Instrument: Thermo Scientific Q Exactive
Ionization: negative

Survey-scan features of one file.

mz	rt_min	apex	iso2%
254.938	1.04	4.4e4	-
197.958	1.05	1.5e5	-
258.975	1.05	1.3e5	-
302.928	1.05	9.8e4	-
329.152	1.05	9.3e4	-
229.009	1.05	8.4e4	-
276.978	1.05	6.3e4	-
199.954	1.05	5.7e4	-
197.020	1.05	5.4e4	-
242.961	1.05	5.1e4	-
301.932	1.05	4.7e4	-
234.931	1.05	4.1e4	-
241.001	1.06	8.6e4	-
344.975	1.06	6.2e4	-
114.976	1.12	6.6e4	-
380.905	1.16	8.4e4	-
215.837	1.18	9.9e4	-
330.919	1.18	7.5e4	-
203.869	1.19	1.6e5	-
205.867	1.19	1.4e5	-
114.975	1.19	8.6e4	-
217.836	1.19	4.9e4	-
312.908	1.20	8.5e4	44
276.931	1.22	2.1e5	-
148.906	1.22	1.4e5	-
119.976	1.22	8.4e4	-
137.986	1.23	8.4e4	-
222.991	1.23	8.1e4	-
187.107	1.23	6.7e4	-
95.952	1.23	4.8e4	-
336.898	1.24	1.5e5	11
258.921	1.24	1.5e5	-
300.968	1.24	1.5e5	-
147.946	1.24	1.2e5	-
105.046	1.24	5.6e4	-
275.935	1.24	5.1e4	-
108.022	1.24	4.6e4	-
356.171	1.25	1.3e5	-
221.104	1.25	1.1e5	-
339.927	1.25	6.5e4	-
146.966	1.26	1.6e5	-
206.942	1.26	4.9e4	-
167.836	1.27	2.6e5	-
169.834	1.27	2.4e5	-
143.071	1.27	1.6e5	-
134.865	1.27	1.5e5	-
171.102	1.27	1.2e5	-
105.038	1.27	1.1e5	-
169.087	1.27	1.1e5	-
151.040	1.27	9.1e4	-
171.832	1.27	8.2e4	-
150.002	1.27	7.7e4	-
74.024	1.27	6.5e4	-
100.004	1.27	5.6e4	-
125.097	1.27	5.6e4	-
72.993	1.27	5.6e4	-
239.059	1.27	5.1e4	-
171.020	1.27	4.9e4	-
112.040	1.27	4.8e4	-
110.036	1.27	4.8e4	-
88.004	1.27	4.3e4	-
129.056	1.28	3.4e5	-
111.020	1.28	2.3e5	23
135.045	1.28	1.6e5	-
92.034	1.28	9.1e4	-
109.041	1.28	8.9e4	-
136.040	1.28	8.3e4	-
131.071	1.28	7.4e4	-
94.030	1.28	7.2e4	-
137.035	1.28	6.5e4	-
128.035	1.28	6.2e4	-
164.071	1.28	5.6e4	-
123.056	1.28	5.3e4	-
167.065	1.29	1.3e5	-
114.019	1.29	6.7e4	-
90.019	1.29	4.3e4	-
157.087	1.31	1.3e5	-
156.991	1.31	6.8e4	-
185.118	1.31	5.6e4	-
227.087	1.31	5.6e4	-
127.040	1.31	5.5e4	-
72.009	1.31	5.2e4	-
210.931	1.33	2.3e5	-
146.024	1.33	2.2e5	-
102.056	1.34	4.3e4	-
389.291	1.34	4.2e4	-
121.072	1.35	5.2e4	-
114.897	1.39	6.4e4	-
120.987	1.39	5.6e4	-
209.934	1.42	5.9e4	-
149.944	1.42	4.7e4	-
286.912	1.43	7.0e4	-
235.953	1.44	4.6e5	-
80.917	1.45	1.3e5	-
96.960	1.46	1.3e5	-
254.882	1.51	4.5e4	-
114.897	1.61	5.7e4	-
232.924	1.62	6.7e4	-
252.884	1.64	5.0e4	-
78.919	1.65	1.1e5	-
114.897	1.69	5.5e4	-
114.975	1.80	5.3e4	-
114.897	1.83	4.9e4	-
298.943	1.96	3.9e5	-
196.994	1.96	2.0e5	-
489.277	1.96	1.1e5	-
98.949	1.98	1.2e5	-
473.282	2.02	1.5e5	-
114.897	2.02	4.7e4	-
265.148	2.03	2.9e5	4
312.172	2.03	2.1e5	-
200.986	2.03	7.1e4	-
547.282	2.04	5.5e4	-
98.956	2.04	4.8e4	-
114.976	2.04	4.5e4	-
187.007	2.04	4.4e4	-
326.187	2.05	2.5e5	5
250.145	2.05	1.8e5	-
499.149	2.05	8.4e4	12
218.979	2.05	6.8e4	-
513.164	2.05	4.1e4	-
158.987	2.07	5.2e4	-
146.908	2.09	3.3e5	-
315.137	2.09	2.8e5	-
148.906	2.09	1.5e5	-
485.133	2.09	9.4e4	-
327.180	2.09	6.2e4	-
328.065	2.09	4.5e4	-
471.118	2.09	4.1e4	-
172.991	2.10	9.4e4	-
135.945	2.10	4.3e4	-
283.110	2.12	9.2e4	-
156.012	2.14	8.7e4	-
243.992	2.18	7.4e4	-
188.905	2.20	6.5e4	-
118.918	2.22	6.6e4	-
300.870	2.24	5.8e4	-
186.041	2.25	6.8e4	-
239.129	2.26	6.8e4	-
126.953	2.27	8.9e4	-
248.080	2.28	3.1e5	-
194.906	2.28	1.7e5	-
497.167	2.28	4.8e4	-
236.953	2.29	6.4e4	-
207.012	2.29	6.0e4	-
313.931	2.31	6.1e4	-
241.072	2.31	4.2e4	-
272.883	2.32	4.5e4	-
181.017	2.34	4.5e4	-
82.954	2.36	1.8e5	-
148.906	2.37	6.3e4	-
339.327	2.37	5.3e4	-
327.233	2.39	4.2e5	-
84.951	2.39	7.2e4	-
246.008	2.40	1.6e5	-
91.022	2.41	6.6e4	-
73.029	2.42	3.2e5	-
95.025	2.42	1.9e5	-
329.248	2.42	1.5e5	-
305.248	2.42	9.9e4	-
148.906	2.42	8.2e4	-
95.010	2.42	4.9e4	-
343.285	2.43	2.3e5	-
567.535	2.43	1.1e5	-
278.000	2.43	1.0e5	-
391.288	2.43	4.4e4	-
379.252	2.44	2.4e5	-
371.077	2.44	7.3e4	-
297.280	2.44	4.9e4	-
307.264	2.44	4.7e4	-
269.248	2.45	4.0e5	-
76.970	2.45	3.7e5	-
539.503	2.45	1.8e5	-
284.113	2.45	9.6e4	-
357.938	2.45	5.4e4	-
417.904	2.45	4.4e4	-
167.037	2.45	2.3e5	-
91.022	2.46	4.7e5	-
256.104	2.46	1.3e5	-
177.996	2.46	5.5e4	-
94.951	2.46	4.8e4	-
277.217	2.46	4.3e4	-
351.220	2.47	3.7e5	-
283.114	2.47	2.9e5	-
339.927	2.47	9.9e4	-
239.177	2.47	6.2e4	-
138.056	2.47	5.3e4	-
209.129	2.47	5.2e4	-
258.240	2.47	4.6e4	-
301.238	2.47	4.4e4	-
241.217	2.48	4.4e5	-
182.046	2.48	2.5e5	-
511.472	2.48	2.3e5	-
253.217	2.48	1.5e5	-
773.587	2.48	1.2e5	22
894.204	2.48	1.0e5	46
501.431	2.48	9.8e4	-
820.186	2.48	9.8e4	54
254.030	2.48	8.3e4	-
915.597	2.48	7.6e4	-
968.223	2.48	7.1e4	57
669.530	2.48	7.0e4	-
164.973	2.48	6.7e4	-
747.168	2.48	6.2e4	-
393.241	2.48	5.5e4	-
171.832	2.48	4.7e4	-
309.170	2.48	4.4e4	-
823.739	2.48	4.3e4	-
529.076	2.48	4.2e4	-
681.323	2.49	7.7e4	-
163.040	2.49	6.4e4	-
891.530	2.49	4.3e4	-
171.012	2.49	4.3e4	-
875.535	2.49	4.1e4	-
256.368	2.50	1.4e5	-
161.108	2.50	4.1e4	-
301.217	2.51	3.1e5	-
473.399	2.52	4.0e5	6
299.201	2.52	3.5e5	-
146.966	2.52	3.2e5	-
697.291	2.52	3.0e5	18
431.139	2.52	1.2e5	-
698.285	2.52	1.1e5	-
672.149	2.52	1.0e5	35
746.167	2.52	9.5e4	-
255.359	2.52	6.6e4	-
277.181	2.52	6.2e4	-
822.165	2.52	5.4e4	-
605.478	2.52	5.1e4	-
156.066	2.52	4.6e4	-
743.193	2.52	4.6e4	-
312.902	2.52	4.4e4	-
599.489	2.53	3.8e5	9
655.551	2.53	2.8e5	12
621.473	2.53	2.2e5	-
221.154	2.53	1.4e5	-
701.557	2.53	1.3e5	-
149.024	2.53	1.2e5	-
585.328	2.53	9.6e4	-
571.457	2.53	7.0e4	-
191.107	2.53	5.9e4	-
711.288	2.53	5.8e4	-
533.420	2.53	5.5e4	-
671.547	2.53	4.9e4	-
95.010	2.53	4.8e4	-
297.243	2.54	3.9e5	-
356.171	2.54	2.9e5	-
236.105	2.54	2.1e5	-
251.013	2.54	1.5e5	-
213.186	2.54	1.5e5	-
729.588	2.54	8.5e4	-
598.130	2.54	7.3e4	-
748.147	2.54	6.2e4	46
459.326	2.54	5.0e4	-
235.181	2.54	4.9e4	-
329.152	2.54	4.3e4	-
233.154	2.55	4.2e5	-
445.084	2.55	2.1e5	-
165.108	2.55	1.2e5	-
595.541	2.55	7.4e4	-
655.421	2.55	7.4e4	-
220.147	2.55	5.5e4	-
163.061	2.55	5.1e4	-
824.144	2.55	4.0e4	-
431.087	2.56	3.3e5	-
443.247	2.56	3.0e5	-
253.123	2.56	7.7e4	-
537.147	2.56	5.1e4	-
164.972	2.57	1.1e5	-
221.082	2.57	6.8e4	-
124.984	2.57	6.6e4	-
156.005	2.57	4.2e4	-
73.029	2.58	3.7e5	-
205.252	2.58	1.3e5	-
207.166	2.58	1.1e5	-
250.145	2.59	2.7e5	-
357.068	2.59	2.4e5	15
291.196	2.59	1.9e5	-
505.176	2.59	1.0e5	-
450.092	2.59	8.3e4	-
132.045	2.59	8.1e4	-
674.128	2.59	8.0e4	-
444.250	2.59	6.1e4	-
188.951	2.59	6.1e4	-
750.126	2.59	5.3e4	-
433.083	2.59	5.0e4	-
269.212	2.60	2.7e5	-
424.379	2.60	1.0e5	-
134.894	2.60	9.1e4	-
600.109	2.60	8.0e4	-
167.043	2.60	4.6e4	-
74.990	2.61	2.1e5	-
164.035	2.61	1.3e5	-
92.021	2.61	8.1e4	-
113.024	2.61	6.5e4	-
524.111	2.61	6.4e4	-
94.951	2.61	6.0e4	-
185.154	2.62	1.6e5	-
537.201	2.62	9.6e4	-
526.090	2.62	7.9e4	-
86.025	2.62	7.4e4	-
145.040	2.62	5.0e4	-
296.884	2.62	4.6e4	-
106.041	2.62	4.6e4	-
105.038	2.62	4.3e4	-
242.176	2.63	4.1e5	-
336.327	2.63	2.2e5	-
150.009	2.63	2.0e5	-
219.175	2.63	1.4e5	-
401.087	2.63	1.3e5	-
394.332	2.63	9.6e4	-
376.074	2.63	7.7e4	-
349.055	2.63	7.0e4	-
247.170	2.63	6.6e4	-
510.059	2.63	6.2e4	-
436.040	2.63	5.6e4	-
120.045	2.63	5.6e4	-
301.040	2.63	4.9e4	-
301.119	2.63	4.6e4	-
316.057	2.63	4.4e4	-
226.061	2.63	4.2e4	-
225.062	2.64	3.7e5	-
225.007	2.64	3.2e5	-
521.082	2.64	2.2e5	-
507.030	2.64	8.1e4	-
505.051	2.64	6.9e4	-
142.051	2.64	6.3e4	-
156.998	2.64	5.9e4	-
239.165	2.64	5.4e4	-
226.007	2.64	4.9e4	-
327.094	2.64	4.5e4	-
209.934	2.64	4.2e4	-
74.990	2.65	4.3e5	-
208.934	2.65	3.6e5	-
387.097	2.65	3.5e5	41
473.384	2.65	2.7e5	-
92.021	2.65	2.1e5	-
281.106	2.65	2.0e5	-
93.001	2.65	2.0e5	-
210.931	2.65	1.8e5	-
463.095	2.65	1.3e5	-
317.072	2.65	1.3e5	-
91.957	2.65	1.2e5	-
369.051	2.65	9.2e4	-
523.079	2.65	8.5e4	-
416.022	2.65	7.9e4	-
169.833	2.65	7.6e4	-
305.024	2.65	7.5e4	-
75.962	2.65	7.1e4	-
242.038	2.65	6.8e4	-
471.254	2.65	6.7e4	-
387.061	2.65	6.4e4	-
377.039	2.65	6.1e4	-
155.082	2.65	5.0e4	-
372.816	2.65	4.8e4	-
365.118	2.65	4.6e4	-
179.035	2.66	3.4e5	-
265.075	2.66	3.3e5	-
211.134	2.66	2.6e5	-
146.908	2.66	2.6e5	-
498.273	2.66	2.1e5	-
501.415	2.66	2.0e5	-
431.032	2.66	1.8e5	-
167.020	2.66	1.4e5	-
420.249	2.66	1.2e5	-
448.328	2.66	1.0e5	-
136.991	2.66	9.4e4	-
467.243	2.66	8.4e4	-
538.255	2.66	8.2e4	-
156.963	2.66	7.7e4	-
362.172	2.66	7.5e4	-
122.975	2.66	7.4e4	-
449.042	2.66	6.9e4	-
493.032	2.66	6.6e4	-
523.061	2.66	5.8e4	-
283.114	2.67	3.6e5	-
539.251	2.67	2.6e5	-
431.337	2.67	2.4e5	-
283.080	2.67	2.2e5	-
457.225	2.67	1.3e5	-
402.294	2.67	7.0e4	-
119.947	2.67	6.5e4	-
389.076	2.68	3.4e5	-
241.039	2.68	2.9e5	-
421.308	2.68	2.7e5	-
400.306	2.68	2.0e5	-
115.076	2.68	1.8e5	-
436.244	2.68	1.6e5	-
166.983	2.68	1.5e5	-
250.019	2.68	1.4e5	-
613.541	2.68	1.1e5	-
299.259	2.68	1.1e5	-
524.269	2.68	1.0e5	-
339.326	2.68	9.0e4	-
93.034	2.68	8.5e4	-
76.970	2.69	4.6e5	-
597.367	2.69	3.2e5	-
130.944	2.69	2.3e5	-
373.062	2.69	2.2e5	-
404.301	2.69	2.1e5	-
